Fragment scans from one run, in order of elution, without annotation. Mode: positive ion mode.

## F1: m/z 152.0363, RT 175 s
mass: [59.0734, 68.9825, 82.0140, 83.0147, 84.0115, 86.9928, 100.0244, 101.0252, 102.0220, 105.0034, 110.0088, 111.0094, 112.0064, 118.0350, 128.0194, 129.0198, 130.0170, 146.0302]
relInt: [59, 60, 185, 40, 53, 177, 537, 109, 109, 203, 216, 70, 70, 78, 999, 198, 171, 85]

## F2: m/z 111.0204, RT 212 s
mass: [68.9825, 69.0450, 78.9992, 82.0138, 83.0606, 86.9928, 87.0042, 88.0044, 89.0021, 97.0097, 98.0074, 98.9616, 100.0245, 101.0252, 102.0219, 105.0034, 106.0041, 106.0148]
relInt: [22, 35, 22, 22, 24, 53, 77, 999, 413, 406, 166, 21, 79, 32, 20, 107, 36, 26]

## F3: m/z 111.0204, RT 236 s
mass: [69.0451, 78.9992, 86.9929, 87.0042, 88.0044, 89.0021, 97.0096, 98.0073, 100.0245, 105.0034]
relInt: [30, 32, 26, 95, 999, 390, 459, 173, 31, 54]

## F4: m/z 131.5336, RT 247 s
mass: [71.9297, 72.0811, 72.9375, 78.9991, 86.0966, 87.0042, 88.0044, 89.0021, 89.9400, 90.9478, 97.0097, 98.0073, 107.9505, 113.9639, 115.9642, 117.9598, 121.9664, 125.9612]
relInt: [248, 36, 128, 34, 80, 136, 999, 484, 339, 39, 448, 192, 510, 93, 380, 142, 37, 226]

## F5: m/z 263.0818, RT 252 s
mass: [57.0704, 58.0656, 71.0594, 100.0754, 122.0245, 133.0651, 193.8799, 218.9115, 263.0818]
relInt: [46, 48, 39, 52, 43, 135, 41, 47, 999]

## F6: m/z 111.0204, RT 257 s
mass: [78.9992, 87.0042, 88.0044, 89.0021, 97.0097, 98.0074, 105.0035]
relInt: [27, 91, 999, 341, 397, 175, 43]

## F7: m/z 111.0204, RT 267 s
mass: [69.0451, 78.9991, 86.9929, 87.0042, 88.0044, 89.0021, 97.0097, 98.0073, 98.9615, 100.0244, 105.0033, 106.0148]
relInt: [29, 22, 25, 121, 999, 395, 371, 175, 23, 27, 42, 24]

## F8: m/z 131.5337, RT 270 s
mass: [71.9297, 72.9374, 77.9990, 78.9992, 86.0966, 87.0041, 88.0044, 88.0757, 89.0021, 89.9399, 97.0096, 98.0074, 105.0699, 107.9505, 113.9639, 115.9643, 117.9596, 125.9612]
relInt: [186, 103, 28, 24, 79, 69, 999, 25, 331, 280, 375, 174, 33, 296, 122, 350, 149, 155]

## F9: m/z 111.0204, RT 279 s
mass: [69.0452, 77.9991, 78.9992, 86.9928, 87.0042, 88.0044, 89.0021, 96.0094, 97.0097, 98.0074, 98.9615, 100.0245, 105.0034]
relInt: [29, 24, 31, 35, 128, 999, 415, 21, 454, 147, 23, 31, 47]

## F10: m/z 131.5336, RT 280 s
mass: [71.9297, 72.9375, 86.0967, 87.0041, 88.0044, 89.0021, 89.9400, 90.9480, 97.0097, 98.0073, 105.0701, 107.9506, 113.9638, 115.9643, 117.9598, 121.9662, 123.0806, 125.9612]
relInt: [136, 97, 51, 70, 999, 369, 239, 50, 420, 155, 50, 245, 82, 319, 137, 37, 38, 180]

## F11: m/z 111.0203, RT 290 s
mass: [69.0451, 78.9991, 86.9929, 87.0042, 88.0044, 89.0021, 97.0097, 98.0074, 100.0244, 105.0034]
relInt: [27, 23, 24, 146, 999, 416, 423, 180, 39, 40]

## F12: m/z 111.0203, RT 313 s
mass: [57.9354, 69.0451, 78.9992, 87.0042, 88.0044, 89.0021, 97.0097, 98.0074, 100.0244, 105.0034, 106.0148]
relInt: [20, 40, 54, 225, 999, 426, 391, 193, 28, 44, 31]

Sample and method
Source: Mus musculus
Acquired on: Q Exactive
Sample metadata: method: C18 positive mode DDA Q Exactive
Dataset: Maternal Infant Mouse Antibiotics
